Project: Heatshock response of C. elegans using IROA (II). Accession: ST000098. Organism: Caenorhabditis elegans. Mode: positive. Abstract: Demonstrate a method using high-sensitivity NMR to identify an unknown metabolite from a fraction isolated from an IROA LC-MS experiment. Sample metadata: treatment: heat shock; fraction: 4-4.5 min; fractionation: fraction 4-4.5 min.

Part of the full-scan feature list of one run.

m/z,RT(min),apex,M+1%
208.144,4.14,2.9e6,-
277.202,4.14,2.0e6,-
539.139,4.14,1.9e6,-
209.148,4.14,1.8e6,-
540.142,4.14,1.6e6,56
181.155,4.14,1.6e6,-
555.192,4.14,1.3e6,-
94.045,4.14,1.2e6,-
214.164,4.14,1.2e6,-
213.161,4.14,1.1e6,-
180.152,4.14,1.1e6,-
290.246,4.14,1.1e6,-
126.065,4.14,1.0e6,-
210.050,4.14,9.8e5,-
554.189,4.14,9.5e5,-
286.192,4.14,8.2e5,-
557.199,4.14,8.1e5,-
211.154,4.14,7.8e5,-
258.065,4.14,7.7e5,-
289.242,4.14,7.0e5,-
136.112,4.14,6.8e5,-
282.219,4.14,6.2e5,-
123.056,4.14,5.4e5,-
287.179,4.14,5.1e5,-
288.191,4.14,4.9e5,-
90.526,4.15,4.8e6,-
102.091,4.15,3.5e6,-
173.128,4.15,2.8e6,-
127.068,4.15,2.3e6,-
174.131,4.15,1.2e6,-
426.190,4.15,1.1e6,-
238.090,4.15,1.0e6,-
234.109,4.15,9.1e5,-
233.106,4.15,8.2e5,-
273.094,4.15,7.6e5,-
235.112,4.15,6.5e5,-
80.050,4.15,6.4e5,-
230.096,4.15,6.3e5,-
417.160,4.15,6.2e5,-
232.102,4.15,6.2e5,-
434.217,4.15,5.3e5,-
139.058,4.15,5.1e5,-
284.226,4.15,3.4e6,-
237.087,4.15,2.2e6,-
278.205,4.15,1.5e6,-
285.229,4.15,1.2e6,22
146.081,4.15,9.4e5,-
425.187,4.15,8.7e5,-
237.119,4.15,7.5e5,-
285.186,4.15,7.3e5,-
236.115,4.15,5.5e5,-
352.606,4.15,4.9e5,-
435.221,4.15,4.9e5,-
261.111,4.16,5.4e6,23
142.063,4.16,4.4e6,-
260.108,4.16,3.7e6,-
137.046,4.16,3.6e6,-
252.081,4.16,2.4e6,27
283.093,4.16,1.8e6,23
273.059,4.16,1.7e6,-
141.059,4.16,1.7e6,-
282.090,4.16,1.3e6,-
274.063,4.16,7.8e5,-
258.101,4.16,7.2e5,-
287.198,4.16,6.9e5,-
282.125,4.16,5.3e5,-
251.077,4.16,5.2e6,-
143.070,4.16,3.7e6,-
81.521,4.16,3.4e6,-
132.102,4.16,1.5e6,-
259.104,4.16,1.5e6,-
138.049,4.16,1.0e6,-
446.253,4.16,5.4e5,81
187.088,4.16,4.8e5,-
183.063,4.17,3.4e6,20
281.161,4.17,1.8e6,31
193.974,4.17,7.2e5,-
147.096,4.17,5.7e5,-
201.008,4.17,1.0e6,-
188.129,4.17,5.1e5,-
125.060,4.17,4.9e5,-
102.536,4.18,1.5e6,-
371.175,4.18,1.0e6,-
370.171,4.18,5.1e5,-
152.947,4.18,4.9e5,-
397.159,4.18,3.6e6,-
367.161,4.18,2.7e6,38
201.073,4.18,1.6e6,-
180.102,4.18,1.2e6,-
185.147,4.18,1.2e6,-
181.133,4.18,1.2e6,-
167.084,4.18,1.0e6,-
189.132,4.18,8.6e5,-
311.123,4.18,6.8e5,-
219.134,4.18,6.4e5,-
184.144,4.18,6.3e5,-
393.145,4.18,4.9e5,-
385.119,4.19,5.5e6,34
398.162,4.19,3.0e6,12
196.083,4.19,2.1e6,-
203.106,4.19,1.6e6,-
395.152,4.19,1.4e6,-
202.103,4.19,9.3e5,-
252.073,4.19,8.4e5,-
197.086,4.19,8.3e5,-
394.149,4.19,8.3e5,-
113.964,4.19,7.1e5,-
114.128,4.19,5.5e5,-
84.079,4.19,5.3e5,-
396.156,4.19,2.3e6,-
272.170,4.19,1.2e6,-
292.134,4.19,7.4e5,-
274.177,4.19,6.8e5,-
279.194,4.19,5.8e5,-
574.320,4.19,5.2e5,-
278.190,4.19,5.1e5,-
152.107,4.20,2.2e6,-
175.087,4.20,1.9e6,-
181.107,4.20,1.8e6,-
283.103,4.20,1.3e6,-
273.174,4.20,1.3e6,-
266.150,4.20,1.3e6,-
293.137,4.20,1.1e6,-
267.153,4.20,7.7e5,-
360.202,4.20,6.9e5,-
575.323,4.20,6.6e5,60
427.140,4.20,6.2e5,-
176.090,4.20,5.9e5,-
369.232,4.20,5.8e5,-
284.107,4.20,5.2e5,-
428.143,4.20,4.9e5,-
133.086,4.21,2.5e6,-
244.030,4.21,2.3e6,27
177.112,4.21,1.5e6,-
311.171,4.21,1.2e6,-
151.097,4.21,1.1e6,-
89.060,4.21,1.1e6,-
178.086,4.21,1.0e6,-
313.178,4.21,8.2e5,-
188.120,4.21,6.8e5,-
140.011,4.21,6.7e5,-
187.117,4.21,6.5e5,-
415.080,4.21,6.2e5,-
179.090,4.21,5.1e5,-
249.047,4.21,5.8e6,-
248.043,4.21,3.7e6,-
98.984,4.21,3.6e6,-
304.159,4.21,3.4e6,27
295.129,4.21,2.9e6,-
369.174,4.21,2.5e6,25
296.132,4.21,2.4e6,-
300.146,4.21,2.2e6,-
308.173,4.21,1.8e6,-
303.156,4.21,1.7e6,-
309.176,4.21,1.6e6,-
247.040,4.21,1.5e6,-
199.145,4.21,1.2e6,-
299.142,4.21,1.2e6,-
297.136,4.21,1.1e6,-
246.037,4.21,1.0e6,-
307.169,4.21,9.7e5,-
403.040,4.21,9.7e5,-
206.134,4.21,9.2e5,-
301.149,4.21,9.1e5,-
373.187,4.21,8.4e5,-
398.085,4.21,7.4e5,-
298.139,4.21,7.3e5,-
404.044,4.21,6.7e5,38
302.152,4.21,6.5e5,-
372.183,4.21,6.0e5,-
410.125,4.21,5.8e5,-
416.084,4.21,5.5e5,-
399.088,4.21,5.3e5,-
207.088,4.21,5.1e5,-
411.128,4.21,4.9e5,-
167.118,4.22,2.5e6,-
171.131,4.22,2.4e6,-
98.512,4.22,1.3e6,-
203.158,4.22,1.1e6,-
200.114,4.22,7.0e5,-
199.108,4.22,6.8e5,-
170.128,4.22,6.4e5,-
168.121,4.22,6.0e5,-
175.110,4.22,5.9e5,-
167.047,4.22,5.9e5,-
160.097,4.22,9.7e5,-
227.103,4.23,3.2e6,-
237.136,4.23,2.2e6,-
236.133,4.23,1.9e6,-
228.106,4.23,1.5e6,-
235.129,4.23,1.2e6,-
201.171,4.23,7.6e5,-
136.039,4.23,7.5e5,-
234.126,4.23,6.3e5,-
160.070,4.23,6.2e5,-
125.071,4.23,5.0e5,-
154.050,4.23,1.9e6,-
161.074,4.23,1.6e6,-
210.201,4.23,7.7e5,-
143.063,4.23,7.1e5,-
155.053,4.23,6.9e5,-
209.198,4.23,6.8e5,-
148.044,4.23,5.8e5,-
202.144,4.23,4.9e5,-
206.139,4.24,2.3e6,-
211.166,4.24,8.4e5,-
356.781,4.24,8.2e5,-
143.027,4.24,8.0e5,-
210.163,4.24,4.9e5,-
194.067,4.24,3.1e6,-
200.087,4.24,2.8e6,-
199.084,4.24,1.2e6,-
176.166,4.24,1.1e6,-
175.163,4.24,8.7e5,-
180.179,4.24,7.3e5,-
289.139,4.24,6.3e5,-
198.081,4.24,5.5e5,-
455.306,4.24,5.3e5,-
342.733,4.25,1.3e6,-
343.235,4.25,1.3e6,50
195.071,4.25,1.2e6,-
138.128,4.25,9.3e5,-
357.282,4.25,8.0e5,59
450.289,4.25,7.9e5,-
245.186,4.25,6.9e5,-
356.279,4.25,5.5e5,-
449.286,4.25,5.1e5,-
209.102,4.25,4.5e6,13
469.238,4.25,4.4e6,-
170.563,4.25,3.1e6,16
478.268,4.25,2.3e6,-
181.192,4.25,1.8e6,-
299.091,4.25,1.6e6,-
171.064,4.25,1.3e6,-
486.206,4.25,1.2e6,47
162.103,4.25,1.2e6,-
254.159,4.25,1.2e6,-
467.231,4.25,1.2e6,-
153.139,4.25,1.1e6,-
342.232,4.25,1.1e6,-
308.122,4.25,1.0e6,-
475.258,4.25,8.6e5,-
464.221,4.25,8.5e5,-
466.227,4.25,8.4e5,-
150.049,4.25,8.2e5,-
474.255,4.25,7.4e5,-
192.138,4.25,7.4e5,-
300.095,4.25,6.9e5,-
177.178,4.25,6.8e5,-
465.224,4.25,6.5e5,-
290.171,4.25,6.5e5,-
230.145,4.25,6.3e5,-
194.118,4.25,6.3e5,-
102.037,4.25,5.8e5,-
243.607,4.25,5.6e5,-
478.179,4.25,5.0e5,-
239.593,4.25,4.8e5,-
246.113,4.26,4.7e6,-
202.107,4.26,3.8e6,-
461.211,4.26,3.1e6,-
462.214,4.26,3.0e6,-
182.195,4.26,2.7e6,-
173.165,4.26,2.0e6,-
468.234,4.26,1.7e6,-
211.138,4.26,1.7e6,-
203.111,4.26,1.6e6,25
477.264,4.26,1.6e6,-
476.261,4.26,1.6e6,-
463.217,4.26,1.6e6,-
200.149,4.26,1.5e6,-
479.271,4.26,1.5e6,-
230.149,4.26,1.4e6,-
194.129,4.26,1.3e6,-
174.576,4.26,1.3e6,-
210.135,4.26,1.3e6,-
198.142,4.26,1.2e6,-
93.065,4.26,1.1e6,-
184.097,4.26,1.1e6,-
204.163,4.26,9.1e5,-
174.168,4.26,8.6e5,-
485.202,4.26,8.3e5,-
154.564,4.26,7.9e5,-
473.251,4.26,7.0e5,-
193.127,4.26,6.7e5,-
258.074,4.26,6.7e5,-
178.182,4.26,6.3e5,-
174.075,4.26,6.3e5,-
154.063,4.26,5.9e5,-
208.128,4.26,5.6e5,-
192.124,4.26,5.2e5,-
185.100,4.26,5.2e5,-
159.055,4.26,5.1e5,-
484.198,4.26,5.1e5,-
175.078,4.26,2.1e6,-
90.055,4.26,1.4e6,-
218.159,4.26,7.9e5,-
98.023,4.26,6.9e5,-
153.141,4.26,6.7e5,-
265.176,4.26,6.2e5,-
180.188,4.26,6.2e5,-
477.176,4.26,5.5e5,-
161.100,4.27,3.1e6,-
275.186,4.27,8.8e5,-
281.207,4.27,6.8e5,-
307.118,4.27,6.4e5,-
264.082,4.27,5.9e5,-
288.230,4.27,5.6e5,-
282.210,4.27,1.5e6,33
146.118,4.27,8.8e5,-
289.233,4.27,6.8e5,-
266.161,4.27,6.7e5,-
182.139,4.27,4.9e5,-
163.107,4.28,3.2e6,-
267.165,4.28,7.3e5,-
195.110,4.28,7.2e5,-
276.190,4.28,7.0e5,-
117.091,4.28,5.8e5,-
81.521,4.28,2.7e6,-
157.084,4.28,1.6e6,-
152.128,4.28,8.8e5,-
261.144,4.28,5.4e5,-
180.138,4.28,4.8e5,-
173.129,4.29,3.3e6,9
272.161,4.29,6.6e5,-
333.248,4.29,5.2e5,-
279.134,4.29,4.8e5,-
165.113,4.29,1.0e6,-
327.228,4.29,7.3e5,-
243.183,4.30,2.4e6,28
485.359,4.30,9.2e5,29
316.612,4.30,6.5e5,56
180.088,4.30,5.1e5,-
321.629,4.30,5.0e5,55
260.160,4.30,4.8e5,-
206.139,4.31,2.4e6,-
182.089,4.31,1.2e6,-
191.119,4.31,1.0e6,-
450.106,4.31,9.7e5,-
365.116,4.31,8.0e5,-
190.116,4.31,6.0e5,-
272.150,4.31,4.9e5,-
443.174,4.31,5.8e6,-
444.178,4.31,5.6e6,8
428.124,4.31,5.1e6,-
187.097,4.31,3.8e6,-
442.171,4.31,3.8e6,-
180.074,4.31,3.0e6,-
355.082,4.31,2.7e6,-
441.167,4.31,2.1e6,-
363.109,4.31,2.0e6,-
354.079,4.31,1.9e6,-
364.112,4.31,1.8e6,-
291.145,4.31,1.7e6,-
440.164,4.31,1.5e6,-
200.111,4.31,1.2e6,-
356.085,4.31,1.1e6,25
466.160,4.31,1.1e6,-
362.106,4.31,1.1e6,-
465.156,4.31,1.1e6,-
293.152,4.31,1.0e6,-
143.080,4.31,9.8e5,-
439.161,4.31,9.6e5,-
201.114,4.31,9.6e5,-
464.153,4.31,8.4e5,-
119.049,4.31,7.0e5,-
292.148,4.31,5.9e5,-
438.157,4.31,5.4e5,-
140.079,4.31,5.3e5,-
452.113,4.31,4.8e5,-
429.127,4.32,4.8e6,42
155.137,4.32,4.1e6,20
240.133,4.32,3.9e6,-
160.154,4.32,3.4e6,-
143.099,4.32,3.2e6,-
81.521,4.32,3.2e6,-
137.060,4.32,2.8e6,-
137.079,4.32,2.7e6,-
239.130,4.32,2.7e6,-
249.164,4.32,2.7e6,-
144.083,4.32,2.6e6,-
241.137,4.32,1.7e6,27
159.151,4.32,1.4e6,-
140.071,4.32,1.1e6,-
451.109,4.32,9.4e5,-
138.063,4.32,9.1e5,-
158.147,4.32,7.3e5,-
181.077,4.32,7.1e5,-
138.082,4.32,6.6e5,-
362.201,4.32,6.3e5,-
361.102,4.32,6.0e5,-
245.150,4.32,4.4e6,-
115.087,4.32,3.1e6,-
119.100,4.32,2.7e6,-
244.147,4.32,1.2e6,-
312.126,4.32,1.0e6,-
186.094,4.32,8.0e5,-
268.136,4.32,7.1e5,28
142.096,4.32,6.8e5,-
259.105,4.32,6.5e5,-
461.131,4.32,6.0e5,-
